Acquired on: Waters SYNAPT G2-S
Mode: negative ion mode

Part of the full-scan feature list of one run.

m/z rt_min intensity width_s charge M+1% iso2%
719.592 12.81 2.9e2 18 - - -
793.547 12.81 2.8e2 25 - - -
840.499 12.81 2.6e2 29 - - -
654.593 12.84 9.6e2 20 - - -
750.524 12.84 8.5e2 9 1 41 -
788.532 12.84 6.3e2 9 - - -
931.519 12.84 4.8e2 7 - - -
839.542 12.84 4.0e2 25 - - -
787.553 12.84 3.7e2 8 - - -
692.519 12.84 3.4e2 10 - - -
901.543 12.84 3.4e2 24 - - -
679.477 12.84 3.1e2 11 - - -
381.231 12.84 3.0e2 38 - - -
709.494 12.84 2.6e2 19 - - -
778.415 12.84 2.5e2 6 - - -
706.474 12.84 2.1e2 15 - - -
829.485 12.86 4.8e2 12 1 35 -
779.573 12.86 3.4e2 31 - - -
766.538 12.86 3.2e2 12 - - -
743.484 12.86 3.1e2 13 1 42 -
603.483 12.86 3.0e2 19 - - -
671.460 12.86 3.0e2 29 - - -
718.495 12.86 3.0e2 11 - - -
736.521 12.86 2.9e2 27 - - -
772.579 12.86 2.3e2 13 - - -
765.528 12.86 2.3e2 17 - - -
873.462 12.86 2.2e2 9 - - -
860.592 12.86 2.2e2 19 - - -
718.539 12.87 6.5e2 10 - - -
692.488 12.87 4.7e2 23 - - -
746.516 12.87 3.0e2 16 - - -
700.526 12.87 2.2e2 9 - - -
741.529 12.89 6.2e2 9 - - -
663.450 12.89 5.3e2 11 - - -
701.510 12.89 4.4e2 7 - - -
768.554 12.89 2.8e2 13 - - -
610.540 12.89 2.0e2 12 - - -
880.653 12.89 2.0e2 14 - - -
847.427 12.91 4.0e2 6 - - -
784.545 12.91 2.6e2 14 - - -
788.548 12.91 2.6e2 13 - - -
785.620 12.91 2.1e2 8 - - -
495.313 12.93 1.1e3 11 1 39 -
216.854 12.93 6.8e2 17 - - -
101.934 12.93 4.5e2 31 - - -
914.599 12.93 3.5e2 18 - - -
553.317 12.93 3.3e2 11 - - -
724.510 12.93 2.8e2 7 - - -
862.596 12.93 2.3e2 12 - - -
918.547 12.93 2.2e2 35 - - -
589.472 12.93 2.1e2 19 - - -
629.512 12.94 4.4e2 8 1 50 -
889.454 12.94 3.0e2 15 - - -
845.426 12.94 2.1e2 14 - - -
749.504 12.96 4.0e2 9 - - -
804.535 12.96 4.0e2 11 1 61 -
664.486 12.96 3.3e2 7 - - -
84.939 12.96 3.2e2 37 - - -
310.177 12.96 2.5e2 7 - - -
833.600 12.96 2.5e2 14 - - -
797.528 12.96 2.0e2 17 - - -
785.538 12.98 4.0e2 7 - - -
822.549 12.98 3.5e2 49 - - -
796.573 12.98 2.6e2 13 - - -
762.499 12.98 2.0e2 10 - - -
577.392 12.99 5.7e2 29 1 57 -
839.494 12.99 4.5e2 8 - - -
910.460 12.99 3.7e2 10 - - -
691.581 12.99 3.6e2 24 - - -
765.505 12.99 3.5e2 12 1 70 -
943.598 12.99 2.9e2 19 - - -
738.534 12.99 2.9e2 23 - - -
824.535 12.99 2.8e2 9 - - -
673.483 12.99 2.6e2 9 - - -
311.168 12.99 2.2e2 12 - - -
888.676 12.99 2.1e2 8 - - -
383.352 13.02 1.1e3 9 1 23 -
778.573 13.02 4.9e2 23 - - -
759.522 13.02 4.6e2 5 - - -
842.525 13.02 4.6e2 24 1 40 -
759.562 13.02 4.4e2 18 1 72 -
705.467 13.02 3.0e2 12 - - -
684.614 13.02 2.7e2 25 - - -
689.475 13.02 2.7e2 7 - - -
932.525 13.02 2.6e2 24 - - -
817.437 13.02 2.4e2 8 - - -
282.029 13.02 2.2e2 10 - - -
883.539 13.02 2.1e2 9 - - -
718.600 13.04 6.8e2 10 - - -
135.895 13.04 5.2e2 15 - - -
789.504 13.04 4.5e2 4 - - -
919.549 13.04 3.3e2 14 - - -
727.521 13.04 2.7e2 9 - - -
760.609 13.04 2.3e2 11 - - -
638.609 13.04 2.1e2 10 - - -
808.525 13.06 6.1e2 18 - - -
858.524 13.06 4.5e2 24 - - -
267.143 13.06 4.2e2 14 - - -
663.461 13.06 3.8e2 10 - - -
771.511 13.06 3.4e2 5 - - -
944.619 13.06 3.1e2 10 - - -
739.537 13.06 2.6e2 9 - - -
934.533 13.06 2.4e2 10 - - -
778.520 13.06 2.3e2 8 - - -
580.494 13.07 8.8e2 14 - - -
690.573 13.07 6.6e2 17 - - -
841.509 13.07 5.2e2 19 - - -
787.589 13.07 4.4e2 21 1 74 -
813.481 13.07 3.6e2 20 - - -
782.565 13.09 5.6e2 4 - - -
777.533 13.09 4.1e2 4 - - -
682.631 13.09 4.0e2 6 - - -
701.502 13.09 3.3e2 12 - - -
682.421 13.09 2.7e2 12 - - -
823.562 13.09 2.6e2 13 - - -
600.203 13.09 2.5e2 8 - - -
719.543 13.09 2.4e2 15 - - -
478.470 13.11 6.7e2 23 - - -
160.935 13.11 5.8e2 34 - - -
756.537 13.11 4.3e2 13 - - -
553.311 13.11 3.2e2 12 - - -
692.581 13.11 2.7e2 26 - - -
833.614 13.11 2.5e2 8 - - -
945.603 13.11 2.2e2 15 - - -
680.418 13.13 1.0e3 15 - - -
581.498 13.13 4.9e2 6 - - -
700.607 13.14 8.9e2 19 1 51 -
690.580 13.14 8.0e2 22 - - -
677.495 13.14 7.5e2 24 - - -
725.512 13.14 3.7e2 4 - - -
728.525 13.14 2.4e2 6 - - -
772.546 13.14 2.2e2 12 - - -
765.511 13.16 4.9e2 13 - - -
435.420 13.16 3.3e2 16 - - -
858.519 13.16 3.1e2 8 - - -
681.419 13.18 7.4e2 12 - - -
722.510 13.18 4.9e2 8 - - -
844.675 13.18 3.7e2 8 - - -
901.584 13.18 3.5e2 12 1 53 -
691.533 13.18 3.2e2 14 - - -
839.551 13.18 3.1e2 14 - - -
799.587 13.18 2.9e2 10 - - -
702.576 13.18 2.3e2 13 - - -
655.606 13.21 8.2e2 18 - - -
766.524 13.21 5.5e2 14 - - -
577.423 13.21 3.1e2 8 - - -
732.594 13.21 3.0e2 7 - - -
719.514 13.21 2.9e2 20 - - -
823.548 13.21 2.6e2 13 - - -
581.492 13.21 2.4e2 9 - - -
724.507 13.21 2.3e2 10 - - -
732.488 13.21 2.2e2 11 - - -
729.645 13.21 2.1e2 8 - - -
791.537 13.22 5.0e2 8 - - -
742.543 13.22 4.3e2 10 - - -
778.561 13.22 3.7e2 6 - - -
491.482 13.22 3.3e2 20 - - -
784.618 13.22 3.2e2 9 - - -
800.660 13.22 2.5e2 18 - - -
753.504 13.22 2.2e2 7 - - -
718.603 13.24 7.4e2 20 1 49 -
759.613 13.24 4.9e2 13 - - -
719.494 13.24 3.4e2 10 - - -
846.665 13.26 4.1e2 18 - - -
411.385 13.28 3.7e2 11 - - -
869.561 13.28 3.5e2 7 - - -
780.593 13.28 3.1e2 17 - - -
769.506 13.28 2.1e2 10 - - -
341.003 13.29 4.3e2 29 - - -
666.600 13.29 3.8e2 23 - - -
746.546 13.29 3.7e2 14 - - -
809.534 13.29 3.7e2 9 - - -
187.097 13.29 2.3e2 11 - - -
782.556 13.31 1.3e3 19 - - -
832.512 13.31 2.1e2 12 - - -
716.498 13.31 2.0e2 13 - - -
773.537 13.33 9.3e2 10 - - -
248.973 13.33 8.5e2 4 - - -
149.994 13.33 7.0e2 4 - - -
535.507 13.33 2.4e2 5 - - -
683.638 13.34 4.5e2 15 - - -
241.217 13.34 2.6e2 12 - - -
679.479 13.34 2.3e2 9 - - -
237.036 13.34 2.2e2 27 - - -
138.960 13.36 5.4e2 4 - - -
801.557 13.36 4.4e2 7 - - -
96.960 13.39 1.4e3 4 - - -
207.070 13.39 1.4e3 4 - - -
745.501 13.39 1.2e3 11 - - -
693.469 13.39 1.0e3 11 1 51 -
717.510 13.39 1.0e3 9 - - -
783.560 13.39 9.2e2 12 - - -
671.463 13.39 7.2e2 7 - - -
817.555 13.39 7.1e2 12 - - -
803.533 13.39 5.9e2 10 - - -
865.433 13.41 1.5e3 7 - - -
874.462 13.41 1.5e3 4 - - -
793.397 13.41 1.4e3 5 - - -
803.542 13.41 1.4e3 7 1 47 -
760.513 13.41 1.3e3 12 - - -
904.532 13.41 1.3e3 5 1 61 -
819.411 13.41 1.3e3 5 - - -
858.528 13.41 1.2e3 11 - - -
602.481 13.41 1.2e3 6 - - -
725.506 13.41 1.2e3 6 - - -
673.479 13.41 1.1e3 7 - - -
742.536 13.41 1.1e3 11 - - -
729.507 13.41 1.1e3 7 - - -
817.435 13.41 1.1e3 6 - - -
719.486 13.41 9.7e2 9 - - -
759.516 13.41 9.2e2 5 - - -
863.438 13.41 9.1e2 6 1 85 -
829.429 13.41 9.0e2 6 - - -
793.515 13.41 7.9e2 9 - - -
701.510 13.41 7.7e2 5 - - -
738.506 13.41 7.6e2 10 - - -
765.505 13.41 7.3e2 8 - - -
791.533 13.41 6.9e2 8 - - -
930.600 13.41 6.0e2 8 - - -
763.510 13.41 5.8e2 11 - - -
750.534 13.41 5.5e2 6 - - -
862.602 13.41 5.1e2 6 - - -
705.469 13.41 4.2e2 9 - - -
132.900 13.42 1.5e3 3 - - -
552.203 13.42 1.3e3 7 - - -
100.926 13.42 1.1e3 8 - - -
576.201 13.42 9.2e2 9 - - -
1002.469 13.42 8.8e2 6 - - -
903.472 13.42 6.0e2 6 - - -
553.314 13.44 1.4e3 5 1 48 -
943.503 13.44 1.1e3 4 - - -
539.298 13.44 9.7e2 8 - - -
746.505 13.44 8.9e2 10 - - -
502.291 13.44 8.9e2 9 - - -
692.495 13.44 8.1e2 8 - - -
509.286 13.44 8.1e2 4 - - -
794.514 13.44 7.4e2 4 - - -
691.509 13.44 7.2e2 23 - - -
677.488 13.44 6.5e2 11 - - -
506.325 13.44 6.2e2 12 - - -
933.528 13.44 6.1e2 10 - - -
931.517 13.44 5.9e2 9 - - -
824.544 13.44 5.4e2 14 - - -
777.528 13.44 5.0e2 11 - - -
766.537 13.44 4.7e2 13 - - -
772.513 13.44 3.8e2 14 - - -
924.643 13.46 1.5e3 9 1 55 -
847.532 13.46 1.4e3 5 1 57 -
873.544 13.46 1.1e3 6 1 52 -
895.566 13.46 1.0e3 9 - - -
824.566 13.46 1.0e3 7 - - -
903.519 13.46 9.8e2 6 - - -
722.505 13.46 9.6e2 11 - - -
715.507 13.46 9.5e2 10 - - -
749.525 13.46 9.2e2 9 - - -
877.507 13.46 8.9e2 9 - - -
839.530 13.46 8.8e2 7 - - -
802.563 13.46 8.6e2 10 - - -
804.572 13.46 8.5e2 11 - - -
678.480 13.46 8.0e2 10 - - -
759.520 13.46 7.4e2 11 - - -
255.233 13.46 7.1e2 13 - - -
876.494 13.46 6.9e2 12 - - -
600.314 13.46 6.2e2 8 - - -
705.506 13.46 6.0e2 11 - - -
871.568 13.46 5.8e2 6 - - -
177.903 13.46 5.6e2 9 - - -
566.344 13.46 5.5e2 6 - - -
945.497 13.46 5.2e2 6 - - -
902.544 13.46 5.1e2 6 - - -
450.263 13.46 4.9e2 7 - - -
876.562 13.46 4.4e2 6 - - -
823.558 13.46 4.4e2 9 - - -
806.595 13.46 3.9e2 17 - - -
628.345 13.46 3.8e2 5 - - -
802.524 13.46 3.7e2 11 - - -
664.481 13.46 3.1e2 10 - - -
808.508 13.48 1.5e3 11 - - -
809.514 13.48 1.4e3 7 - - -
857.671 13.48 1.4e3 9 1 67 -
281.249 13.48 1.2e3 9 - - -
761.520 13.48 1.1e3 7 - - -
758.604 13.48 1.0e3 11 1 51 -
869.551 13.48 1.0e3 10 - - -
870.553 13.48 9.5e2 5 - - -
828.572 13.48 9.3e2 4 - - -
1021.520 13.48 8.4e2 7 - - -
700.606 13.48 7.7e2 9 - - -
799.667 13.48 7.5e2 8 1 77 -
803.628 13.48 7.1e2 7 - - -
772.584 13.48 7.1e2 11 - - -
818.589 13.48 6.8e2 5 - - -
830.587 13.48 6.7e2 11 - - -
790.593 13.48 6.7e2 5 - - -
746.558 13.48 5.9e2 10 - - -
771.635 13.48 5.8e2 8 - - -
300.810 13.48 5.4e2 5 - - -
520.265 13.48 5.1e2 5 - - -
637.274 13.48 5.1e2 9 - - -
927.519 13.48 5.0e2 5 - - -
743.609 13.48 4.7e2 4 - - -
735.517 13.48 2.9e2 4 - - -
859.688 13.49 1.5e3 8 1 44 -
856.507 13.49 1.5e3 9 - - -
832.506 13.49 1.4e3 9 - - -
872.716 13.49 1.4e3 5 1 40 -
876.677 13.49 8.1e2 5 - - -
918.723 13.49 7.8e2 6 - - -
666.603 13.49 7.2e2 6 - - -
283.264 13.49 7.2e2 30 - - -
726.623 13.49 7.1e2 8 1 59 -
682.316 13.49 7.1e2 10 - - -
842.671 13.49 6.9e2 4 - - -
798.654 13.49 6.0e2 8 - - -
855.654 13.49 5.7e2 5 - - -
668.618 13.49 5.6e2 6 - - -
863.661 13.49 5.3e2 5 - - -
878.530 13.49 5.2e2 4 - - -
662.606 13.49 4.2e2 4 - - -
694.635 13.49 4.1e2 6 - - -
878.571 13.49 4.0e2 7 - - -
843.539 13.49 3.8e2 5 - - -
864.521 13.51 8.8e2 8 1 69 -
744.478 13.51 5.7e2 6 - - -
652.587 13.51 5.7e2 13 1 41 -
900.499 13.51 5.6e2 11 - - -
797.650 13.51 5.5e2 11 - - -
924.494 13.51 5.1e2 9 1 65 -
1090.515 13.51 4.8e2 8 - - -
368.798 13.51 3.9e2 8 - - -
730.465 13.51 2.3e2 8 - - -
288.619 13.53 8.7e2 12 2 27 -
745.559 13.53 8.2e2 8 - - -
838.551 13.53 5.6e2 4 - - -
614.269 13.53 4.3e2 8 - - -
800.657 13.53 4.3e2 7 - - -
1157.493 13.53 3.9e2 7 - - -
312.132 13.53 3.5e2 9 - - -
992.482 13.53 3.1e2 9 - - -
750.300 13.53 2.1e2 6 - - -
150.916 13.54 4.3e2 12 - - -
200.881 13.54 4.3e2 12 - - -
264.856 13.54 3.7e2 9 - - -
534.839 13.54 3.0e2 8 - - -
154.948 13.54 2.7e2 9 - - -
102.949 13.54 2.3e2 7 - - -
832.516 13.57 9.5e2 11 - - -
616.220 13.57 8.9e2 13 1 41 -
594.240 13.57 3.2e2 9 - - -
146.939 13.57 3.2e2 9 - - -
332.843 13.57 2.8e2 9 - - -
295.609 13.59 8.4e2 12 - - -
404.841 13.59 3.7e2 11 - - -
812.546 13.61 7.9e2 3 - - -
268.868 13.62 6.6e2 11 - - -
157.012 13.62 6.1e2 15 - - -
472.832 13.62 3.9e2 6 - - -
89.024 13.62 3.1e2 10 - - -
540.818 13.62 3.0e2 7 - - -
148.900 13.62 2.4e2 8 - - -
410.860 13.64 1.2e3 16 - - -
190.928 13.64 6.1e2 18 - - -
330.880 13.64 5.0e2 6 - - -
518.869 13.64 3.6e2 6 - - -
308.917 13.64 3.0e2 10 - - -
744.780 13.64 2.6e2 8 - - -
722.834 13.64 2.2e2 4 - - -
298.943 13.66 4.0e2 22 - - -
428.960 13.66 2.7e2 11 - - -
292.926 13.66 2.6e2 5 - - -
478.848 13.68 1.2e3 19 - - -
546.834 13.68 9.5e2 18 - - -
238.932 13.68 7.9e2 18 - - -
614.822 13.68 7.2e2 16 - - -
682.812 13.68 6.9e2 10 - - -
374.906 13.68 6.7e2 14 - - -
456.899 13.68 6.2e2 13 - - -
102.957 13.68 6.0e2 17 - - -
592.873 13.68 5.8e2 11 - - -
954.749 13.68 4.3e2 8 - - -
360.973 13.68 3.2e2 7 - - -
886.776 13.69 1.0e3 6 - - -
954.763 13.69 1.0e3 8 - - -
750.797 13.69 1.0e3 7 - - -
818.783 13.69 8.5e2 10 - - -
524.886 13.69 8.3e2 10 - - -
306.919 13.69 7.3e2 15 - - -
682.808 13.69 7.2e2 11 - - -
578.869 13.69 7.1e2 10 - - -
290.948 13.69 6.7e2 13 - - -
880.792 13.69 6.3e2 10 1 65 -
442.891 13.69 5.8e2 6 - - -
1022.742 13.69 5.6e2 6 - - -
796.838 13.69 5.4e2 9 - - -
839.810 13.69 4.4e2 7 - - -
1135.760 13.69 4.3e2 5 - - -
494.909 13.69 3.9e2 10 - - -
562.809 13.69 2.9e2 12 - - -
564.935 13.69 2.6e2 6 - - -
800.845 13.71 1.4e3 4 - - -
